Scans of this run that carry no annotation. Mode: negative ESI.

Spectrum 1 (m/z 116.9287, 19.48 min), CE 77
low abundance (≤ 5 %): 90.010 | abundant (> 25 %): 99.926; 116.929

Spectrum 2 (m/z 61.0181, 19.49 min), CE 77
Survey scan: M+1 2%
low abundance (≤ 5 %): 60.993 | abundant (> 25 %): 61.018

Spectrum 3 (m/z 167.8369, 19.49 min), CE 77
low abundance (≤ 5 %): 41.780; 61.671; 62.708; 70.197; 131.699 | less abundant (5–25 %): 167.836 | abundant (> 25 %): 132.868

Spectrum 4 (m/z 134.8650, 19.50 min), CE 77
low abundance (≤ 5 %): 81.116 | less abundant (5–25 %): 99.926 | abundant (> 25 %): 134.866

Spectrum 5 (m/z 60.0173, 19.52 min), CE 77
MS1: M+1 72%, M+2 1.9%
low abundance (≤ 5 %): 59.014; 59.985 | abundant (> 25 %): 60.017

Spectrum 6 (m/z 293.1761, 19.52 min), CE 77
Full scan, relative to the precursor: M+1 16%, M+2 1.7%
low abundance (≤ 5 %): 71.014; 96.960; 177.093; 193.160; 274.882; 293.180 | less abundant (5–25 %): 192.116 | abundant (> 25 %): 220.147; 221.155; 236.106

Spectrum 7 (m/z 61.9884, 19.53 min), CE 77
less abundant (5–25 %): 45.994 | abundant (> 25 %): 61.988

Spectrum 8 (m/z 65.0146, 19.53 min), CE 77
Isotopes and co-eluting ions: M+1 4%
low abundance (≤ 5 %): 64.007 | abundant (> 25 %): 65.015

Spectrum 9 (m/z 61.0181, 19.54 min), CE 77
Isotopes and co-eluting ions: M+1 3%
low abundance (≤ 5 %): 60.993 | abundant (> 25 %): 61.018

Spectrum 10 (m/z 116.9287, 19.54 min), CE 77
low abundance (≤ 5 %): 73.931; 90.010 | abundant (> 25 %): 99.926; 116.929

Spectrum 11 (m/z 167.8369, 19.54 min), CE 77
low abundance (≤ 5 %): 51.032; 99.069 | less abundant (5–25 %): 167.837 | abundant (> 25 %): 132.868

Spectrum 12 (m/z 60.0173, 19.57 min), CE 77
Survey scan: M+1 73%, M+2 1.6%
low abundance (≤ 5 %): 59.985 | abundant (> 25 %): 60.017

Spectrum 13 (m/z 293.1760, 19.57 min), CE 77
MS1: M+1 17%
low abundance (≤ 5 %): 96.960; 193.160; 236.134; 274.882; 293.180 | less abundant (5–25 %): 71.014; 192.116 | abundant (> 25 %): 220.147; 221.155; 236.106

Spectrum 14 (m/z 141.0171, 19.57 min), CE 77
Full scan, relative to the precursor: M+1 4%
low abundance (≤ 5 %): 45.069; 113.071; 141.021 | abundant (> 25 %): 59.014

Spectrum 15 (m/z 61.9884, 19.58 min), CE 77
less abundant (5–25 %): 45.994 | abundant (> 25 %): 61.988

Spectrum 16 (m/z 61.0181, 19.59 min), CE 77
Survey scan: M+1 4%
low abundance (≤ 5 %): 60.993 | abundant (> 25 %): 61.018

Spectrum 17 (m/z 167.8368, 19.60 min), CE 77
low abundance (≤ 5 %): 41.533; 49.532; 84.705; 87.422; 89.426; 93.070; 109.755; 111.592 | less abundant (5–25 %): 167.837 | abundant (> 25 %): 132.868

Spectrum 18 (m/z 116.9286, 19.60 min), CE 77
low abundance (≤ 5 %): 58.899; 90.010 | abundant (> 25 %): 99.926; 116.929

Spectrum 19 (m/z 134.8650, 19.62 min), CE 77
low abundance (≤ 5 %): 92.026 | less abundant (5–25 %): 65.015; 99.926 | abundant (> 25 %): 134.866

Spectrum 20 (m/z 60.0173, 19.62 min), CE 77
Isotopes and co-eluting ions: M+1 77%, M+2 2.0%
low abundance (≤ 5 %): 59.985 | abundant (> 25 %): 60.017

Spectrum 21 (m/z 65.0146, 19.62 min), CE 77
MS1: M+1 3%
low abundance (≤ 5 %): 64.007 | abundant (> 25 %): 65.015

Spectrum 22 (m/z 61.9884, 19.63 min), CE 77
less abundant (5–25 %): 45.994 | abundant (> 25 %): 61.988

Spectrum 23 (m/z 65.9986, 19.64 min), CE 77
low abundance (≤ 5 %): 46.630; 50.022 | less abundant (5–25 %): 46.289 | abundant (> 25 %): 65.999

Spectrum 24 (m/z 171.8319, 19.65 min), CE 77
less abundant (5–25 %): 146.929 | abundant (> 25 %): 134.866; 136.863; 171.832

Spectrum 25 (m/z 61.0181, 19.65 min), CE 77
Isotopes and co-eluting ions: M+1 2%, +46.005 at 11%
low abundance (≤ 5 %): 60.993 | abundant (> 25 %): 61.018

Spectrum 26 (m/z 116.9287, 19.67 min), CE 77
low abundance (≤ 5 %): 90.016 | less abundant (5–25 %): 90.010 | abundant (> 25 %): 99.926; 116.929

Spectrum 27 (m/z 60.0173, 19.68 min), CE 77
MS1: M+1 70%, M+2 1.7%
low abundance (≤ 5 %): 59.985 | abundant (> 25 %): 60.017

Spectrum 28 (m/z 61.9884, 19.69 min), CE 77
less abundant (5–25 %): 45.994 | abundant (> 25 %): 61.988

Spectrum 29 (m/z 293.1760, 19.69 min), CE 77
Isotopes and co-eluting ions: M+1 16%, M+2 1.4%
low abundance (≤ 5 %): 96.960; 218.096; 236.075; 293.179 | less abundant (5–25 %): 71.014; 192.117; 274.881 | abundant (> 25 %): 220.147; 221.155; 236.106

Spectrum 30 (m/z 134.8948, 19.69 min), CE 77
low abundance (≤ 5 %): 93.046 | less abundant (5–25 %): 99.926 | abundant (> 25 %): 134.895

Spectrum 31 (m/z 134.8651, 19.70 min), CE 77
low abundance (≤ 5 %): 65.014; 92.046; 93.046; 97.003 | less abundant (5–25 %): 99.926 | abundant (> 25 %): 134.866

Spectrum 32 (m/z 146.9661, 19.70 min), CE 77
less abundant (5–25 %): 45.994; 69.916; 105.046 | abundant (> 25 %): 61.988

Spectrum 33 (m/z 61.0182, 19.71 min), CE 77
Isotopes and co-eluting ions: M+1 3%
low abundance (≤ 5 %): 60.993 | abundant (> 25 %): 61.018

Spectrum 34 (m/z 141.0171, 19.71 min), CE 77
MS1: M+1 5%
low abundance (≤ 5 %): 41.539; 41.616; 50.785; 54.157; 99.057; 119.960 | abundant (> 25 %): 59.014

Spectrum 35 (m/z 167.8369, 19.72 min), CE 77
low abundance (≤ 5 %): 42.197; 70.705 | less abundant (5–25 %): 167.837 | abundant (> 25 %): 132.868

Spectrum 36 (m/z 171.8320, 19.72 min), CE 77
less abundant (5–25 %): 92.086; 171.833 | abundant (> 25 %): 134.866; 136.863

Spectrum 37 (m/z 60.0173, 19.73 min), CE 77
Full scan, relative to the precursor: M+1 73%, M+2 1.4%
low abundance (≤ 5 %): 59.985 | abundant (> 25 %): 60.017

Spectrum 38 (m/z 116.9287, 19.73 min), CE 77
low abundance (≤ 5 %): 75.002; 90.009 | abundant (> 25 %): 99.926; 116.929

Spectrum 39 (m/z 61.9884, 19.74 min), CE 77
low abundance (≤ 5 %): 45.994 | abundant (> 25 %): 61.988

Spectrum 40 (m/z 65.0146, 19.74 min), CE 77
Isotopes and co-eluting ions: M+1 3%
low abundance (≤ 5 %): 64.007 | abundant (> 25 %): 65.015

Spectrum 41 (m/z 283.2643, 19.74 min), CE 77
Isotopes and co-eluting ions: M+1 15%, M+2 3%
less abundant (5–25 %): 63.444 | abundant (> 25 %): 283.264

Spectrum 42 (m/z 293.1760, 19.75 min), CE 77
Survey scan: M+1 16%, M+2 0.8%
low abundance (≤ 5 %): 96.960; 193.160; 236.075; 274.881 | less abundant (5–25 %): 71.014; 192.117; 293.179 | abundant (> 25 %): 220.147; 221.155; 236.105

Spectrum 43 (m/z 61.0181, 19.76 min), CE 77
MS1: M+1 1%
low abundance (≤ 5 %): 60.993 | abundant (> 25 %): 61.018

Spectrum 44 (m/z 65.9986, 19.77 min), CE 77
low abundance (≤ 5 %): 41.664; 46.712; 48.028 | less abundant (5–25 %): 41.305; 46.370 | abundant (> 25 %): 65.999

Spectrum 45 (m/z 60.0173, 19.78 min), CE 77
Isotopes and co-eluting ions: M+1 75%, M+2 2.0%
low abundance (≤ 5 %): 59.985 | abundant (> 25 %): 60.017

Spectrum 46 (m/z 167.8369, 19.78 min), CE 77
low abundance (≤ 5 %): 53.337; 87.490; 91.707; 136.199; 148.022 | less abundant (5–25 %): 167.837 | abundant (> 25 %): 132.868

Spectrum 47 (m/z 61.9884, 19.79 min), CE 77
less abundant (5–25 %): 45.994 | abundant (> 25 %): 61.988

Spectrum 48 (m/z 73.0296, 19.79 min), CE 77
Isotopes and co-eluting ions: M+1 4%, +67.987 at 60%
low abundance (≤ 5 %): 41.160 | abundant (> 25 %): 73.030

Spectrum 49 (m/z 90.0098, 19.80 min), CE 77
less abundant (5–25 %): 48.803; 54.740 | abundant (> 25 %): 90.010

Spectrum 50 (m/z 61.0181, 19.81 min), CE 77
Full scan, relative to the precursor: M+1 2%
low abundance (≤ 5 %): 60.993 | abundant (> 25 %): 61.018

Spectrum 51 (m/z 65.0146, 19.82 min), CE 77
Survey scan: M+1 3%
low abundance (≤ 5 %): 64.007 | abundant (> 25 %): 65.015

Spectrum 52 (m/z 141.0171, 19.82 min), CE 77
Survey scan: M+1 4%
abundant (> 25 %): 59.014

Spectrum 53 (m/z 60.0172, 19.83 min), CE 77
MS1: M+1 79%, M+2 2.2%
low abundance (≤ 5 %): 59.985 | abundant (> 25 %): 60.017

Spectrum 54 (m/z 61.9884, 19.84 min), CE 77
less abundant (5–25 %): 45.994 | abundant (> 25 %): 61.988

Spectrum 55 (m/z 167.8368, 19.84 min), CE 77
low abundance (≤ 5 %): 62.792; 73.379; 100.432; 112.690 | less abundant (5–25 %): 167.837 | abundant (> 25 %): 132.868

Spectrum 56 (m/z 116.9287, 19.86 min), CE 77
less abundant (5–25 %): 90.010 | abundant (> 25 %): 99.926; 116.929

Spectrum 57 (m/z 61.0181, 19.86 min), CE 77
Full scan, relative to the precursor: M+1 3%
low abundance (≤ 5 %): 60.993 | abundant (> 25 %): 61.018

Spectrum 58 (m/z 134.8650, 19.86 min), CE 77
low abundance (≤ 5 %): 47.042 | less abundant (5–25 %): 99.926 | abundant (> 25 %): 134.866

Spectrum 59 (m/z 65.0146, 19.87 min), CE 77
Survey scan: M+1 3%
low abundance (≤ 5 %): 64.007 | abundant (> 25 %): 65.015

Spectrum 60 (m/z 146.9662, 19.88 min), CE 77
less abundant (5–25 %): 40.978; 41.015; 50.028; 65.014; 105.046 | abundant (> 25 %): 61.989

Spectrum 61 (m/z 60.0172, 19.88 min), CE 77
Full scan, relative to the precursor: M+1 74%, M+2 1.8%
low abundance (≤ 5 %): 59.985 | abundant (> 25 %): 60.017

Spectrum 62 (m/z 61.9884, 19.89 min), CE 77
less abundant (5–25 %): 45.994 | abundant (> 25 %): 61.988

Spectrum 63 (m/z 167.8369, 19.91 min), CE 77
low abundance (≤ 5 %): 41.094; 42.605; 45.313; 47.738; 63.702; 81.311 | less abundant (5–25 %): 167.836 | abundant (> 25 %): 132.868

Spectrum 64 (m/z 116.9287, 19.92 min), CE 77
less abundant (5–25 %): 90.010 | abundant (> 25 %): 99.926; 116.928

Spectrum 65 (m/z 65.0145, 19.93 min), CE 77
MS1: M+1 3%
low abundance (≤ 5 %): 64.007 | abundant (> 25 %): 65.015

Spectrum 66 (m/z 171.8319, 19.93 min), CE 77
less abundant (5–25 %): 106.042; 171.832 | abundant (> 25 %): 130.041; 134.865; 136.863

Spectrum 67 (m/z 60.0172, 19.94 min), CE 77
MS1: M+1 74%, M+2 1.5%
low abundance (≤ 5 %): 59.985 | abundant (> 25 %): 60.017

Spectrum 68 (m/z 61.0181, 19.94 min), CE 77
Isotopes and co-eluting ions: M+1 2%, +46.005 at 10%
low abundance (≤ 5 %): 40.033 | abundant (> 25 %): 61.018

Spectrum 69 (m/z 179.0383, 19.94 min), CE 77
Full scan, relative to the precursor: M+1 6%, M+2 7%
abundant (> 25 %): 72.079; 75.638; 128.801

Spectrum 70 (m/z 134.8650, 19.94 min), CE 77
low abundance (≤ 5 %): 51.054; 65.999; 66.904; 77.002; 94.895; 122.020 | less abundant (5–25 %): 99.926 | abundant (> 25 %): 134.866

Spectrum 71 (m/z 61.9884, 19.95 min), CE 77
less abundant (5–25 %): 45.994 | abundant (> 25 %): 61.988

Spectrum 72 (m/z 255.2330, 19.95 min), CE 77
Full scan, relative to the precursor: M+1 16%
low abundance (≤ 5 %): 244.619 | abundant (> 25 %): 255.233

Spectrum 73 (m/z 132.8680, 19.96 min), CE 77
low abundance (≤ 5 %): 41.014 | less abundant (5–25 %): 65.015; 106.041 | abundant (> 25 %): 132.868

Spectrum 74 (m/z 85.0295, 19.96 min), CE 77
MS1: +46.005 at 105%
abundant (> 25 %): 63.802; 85.030

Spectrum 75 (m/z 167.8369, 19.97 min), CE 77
low abundance (≤ 5 %): 44.949; 65.906 | less abundant (5–25 %): 167.836 | abundant (> 25 %): 132.868

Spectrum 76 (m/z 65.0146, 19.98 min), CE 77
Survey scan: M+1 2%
low abundance (≤ 5 %): 64.007 | abundant (> 25 %): 65.015

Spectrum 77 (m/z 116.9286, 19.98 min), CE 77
low abundance (≤ 5 %): 47.367; 57.420; 63.805; 74.847; 90.010 | abundant (> 25 %): 99.926; 116.929

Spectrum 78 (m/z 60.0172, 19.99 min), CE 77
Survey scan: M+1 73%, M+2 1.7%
low abundance (≤ 5 %): 59.985 | abundant (> 25 %): 60.017

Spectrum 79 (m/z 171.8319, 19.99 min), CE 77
less abundant (5–25 %): 130.041; 171.833 | abundant (> 25 %): 134.866; 136.863

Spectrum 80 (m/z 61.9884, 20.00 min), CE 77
less abundant (5–25 %): 45.993 | abundant (> 25 %): 61.988

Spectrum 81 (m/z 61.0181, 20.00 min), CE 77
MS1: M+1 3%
low abundance (≤ 5 %): 60.993 | abundant (> 25 %): 61.018

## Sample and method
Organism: Escherichia coli
Instrument: Thermo Orbitrap Exploris 240
Dose: 4x MIC
Strain: clinical isolate
Time: 0 h
Material: bacterial cell pellet
Project: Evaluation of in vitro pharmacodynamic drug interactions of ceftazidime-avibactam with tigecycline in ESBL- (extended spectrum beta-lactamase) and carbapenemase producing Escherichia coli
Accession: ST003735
